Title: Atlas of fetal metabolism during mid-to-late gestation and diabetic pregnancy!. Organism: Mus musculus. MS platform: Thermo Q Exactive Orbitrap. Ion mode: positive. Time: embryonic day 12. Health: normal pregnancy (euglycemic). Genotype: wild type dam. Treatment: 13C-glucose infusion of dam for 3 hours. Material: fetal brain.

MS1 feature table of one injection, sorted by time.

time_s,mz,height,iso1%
703,172.1687,6.0e3,-
703,279.0917,5.7e3,-
703,150.0260,5.2e3,-
706,243.1565,2.8e4,-
706,810.1326,1.3e4,-
706,188.1383,1.1e4,-
706,583.9228,9.4e3,-
709,203.0056,2.7e4,-
709,212.0689,2.0e4,-
709,202.9206,1.2e4,-
709,104.0737,8.4e3,-
709,193.0009,7.8e3,-
709,214.1790,6.1e3,-
709,152.0556,6.1e3,-
709,204.0856,5.7e3,-
709,188.9568,5.0e3,-
713,207.1330,7.0e4,9
713,212.0102,4.3e4,-
713,220.9239,2.0e4,-
713,160.1073,1.9e4,-
713,217.9489,1.5e4,-
713,162.9282,1.4e4,-
713,254.1597,1.2e4,-
713,180.9031,7.2e3,-
713,186.9109,6.3e3,-
713,246.2416,5.6e3,-
713,140.0206,5.3e3,-
713,104.0740,5.1e3,-
716,144.9267,2.2e4,-
716,487.2104,1.2e4,-
716,354.0337,1.0e4,-
720,325.1585,1.4e5,14
720,164.9292,3.4e4,-
720,347.1402,2.9e4,-
720,168.9452,1.7e4,-
720,242.9980,1.2e4,-
720,273.9585,8.5e3,-
720,222.9197,7.3e3,-
720,198.9423,6.9e3,-
720,166.9741,6.8e3,-
720,250.9929,5.9e3,-
720,203.0517,5.1e3,-
720,187.1320,4.8e3,-
723,128.9530,5.1e4,-
723,261.1195,3.8e4,-
723,203.1494,2.7e4,-
723,122.0059,2.6e4,-
723,120.9719,2.1e4,-
723,256.0575,2.0e4,-
723,186.9432,1.7e4,-
723,275.0895,1.4e4,-
723,223.9531,1.3e4,-
723,277.0932,1.1e4,-
723,212.0323,9.6e3,-
723,162.9062,9.5e3,-
723,290.0328,9.0e3,-
723,219.9820,8.6e3,-
723,197.0076,7.5e3,-
723,96.9573,7.1e3,-
723,375.9355,6.4e3,-
723,136.9492,6.0e3,-
727,193.0939,4.9e4,-
727,137.9832,2.3e4,-
727,203.9548,1.7e4,-
727,274.0554,1.1e4,-
727,405.1972,1.0e4,-
727,322.9081,8.0e3,-
727,202.0676,7.3e3,-
727,351.9352,7.2e3,-
727,226.9352,6.6e3,-
727,144.1376,6.3e3,-
727,400.8850,6.1e3,-
727,143.0478,5.9e3,-
727,432.8840,5.2e3,-
727,184.9192,4.9e3,-
731,209.0679,2.3e4,-
731,163.0320,1.7e4,-
731,297.9589,1.2e4,-
731,685.1405,1.1e4,-
731,274.9924,7.1e3,-
731,391.9581,6.9e3,-
731,139.1111,6.2e3,-
731,280.9822,5.2e3,-
734,84.0805,2.8e4,-
734,264.1578,8.4e3,-
737,147.1296,9.2e4,-
737,209.0738,4.3e4,-
737,231.0680,4.0e4,-
737,289.0518,2.9e4,-
737,249.0659,1.7e4,-
737,363.0444,1.7e4,-
737,267.0575,1.7e4,-
737,311.0337,1.4e4,-
737,99.0916,1.3e4,-
737,289.0400,9.3e3,-
737,445.1617,7.1e3,-
741,191.0757,2.2e5,6
741,147.0642,1.7e5,-
741,315.1983,7.3e4,-
741,185.0677,5.3e4,-
741,337.1801,4.8e4,-
741,251.1336,4.5e4,-
741,210.1075,3.3e4,-
741,267.1113,3.2e4,-
741,147.1263,3.0e4,-
741,267.0701,2.9e4,-
741,226.0849,2.7e4,-
741,266.0771,2.4e4,-
741,399.1422,2.2e4,-
741,423.1803,2.1e4,-
741,413.1618,2.0e4,-
741,331.1632,1.9e4,-
741,207.0499,1.5e4,-
741,285.0676,1.3e4,-
741,225.0509,1.2e4,-
741,252.0476,8.6e3,-
744,147.1072,1.5e5,-
744,147.1029,5.7e4,-
744,147.0884,5.3e4,-
744,147.1363,5.3e4,-
744,317.2164,3.4e4,-
744,147.1216,3.4e4,-
744,315.1861,3.1e4,-
744,340.1876,3.1e4,-
744,147.1235,2.8e4,-
744,207.0909,2.2e4,-
744,204.1333,2.1e4,-
744,260.1702,1.6e4,-
744,112.0754,1.4e4,-
744,154.0855,1.2e4,-
744,229.1982,1.1e4,-
744,173.1277,1.0e4,-
744,173.1085,9.7e3,-
744,216.1221,9.3e3,-
744,206.0542,9.2e3,-
744,226.1787,7.3e3,-
747,148.1091,1.9e5,-
747,212.1257,1.4e5,9
747,191.1016,1.3e5,-
747,84.0810,9.1e4,-
747,129.1017,6.3e4,-
747,216.6306,5.7e4,-
747,512.1450,4.5e4,-
747,385.2421,2.7e4,-
747,185.0758,2.3e4,-
747,186.1228,2.0e4,-
747,710.0736,1.5e4,-
747,158.0956,1.2e4,-
747,187.0956,1.1e4,-
747,142.1220,8.9e3,-
747,74.0234,8.4e3,-
747,159.1010,8.1e3,-
747,577.1249,7.9e3,-
747,415.2087,6.4e3,-
747,314.1774,6.2e3,-
751,490.1625,1.4e5,21
751,789.2474,1.2e5,33
751,212.0572,9.1e4,13
751,194.0438,6.6e4,-
751,147.1199,6.4e4,-
751,322.0552,5.8e4,-
751,286.0540,5.5e4,-
751,212.0535,5.4e4,-
751,687.1075,5.2e4,42
751,322.0595,5.2e4,-
751,681.0975,5.1e4,-
751,258.0593,4.7e4,-
751,212.1076,4.5e4,-
751,212.1734,3.5e4,-
751,679.2663,3.4e4,-
751,811.2231,3.2e4,-
751,380.1892,2.9e4,-
751,326.0883,2.8e4,-
751,212.0654,2.8e4,-
751,244.1891,1.5e4,-
751,147.0799,1.4e4,-
751,129.0167,1.4e4,-
751,344.0348,1.3e4,-
751,546.1561,1.3e4,-
751,330.2004,1.1e4,-
751,148.0673,1.0e4,-
751,84.0437,1.0e4,-
751,113.0595,9.8e3,-
754,425.1377,2.3e5,16
754,660.1692,2.1e5,28
754,147.0936,1.7e5,15
754,212.0607,1.5e5,8
754,147.1604,1.5e5,-
754,339.1013,1.5e5,15
754,213.0933,8.6e4,-
754,212.1770,8.5e4,-
754,212.0127,8.3e4,-
754,276.0698,8.2e4,-
754,367.1325,7.2e4,-
754,492.1800,7.1e4,-
754,353.1169,6.7e4,-
754,385.0704,5.0e4,20
754,533.1616,4.6e4,-
754,986.1915,3.5e4,-
754,571.1174,3.4e4,-
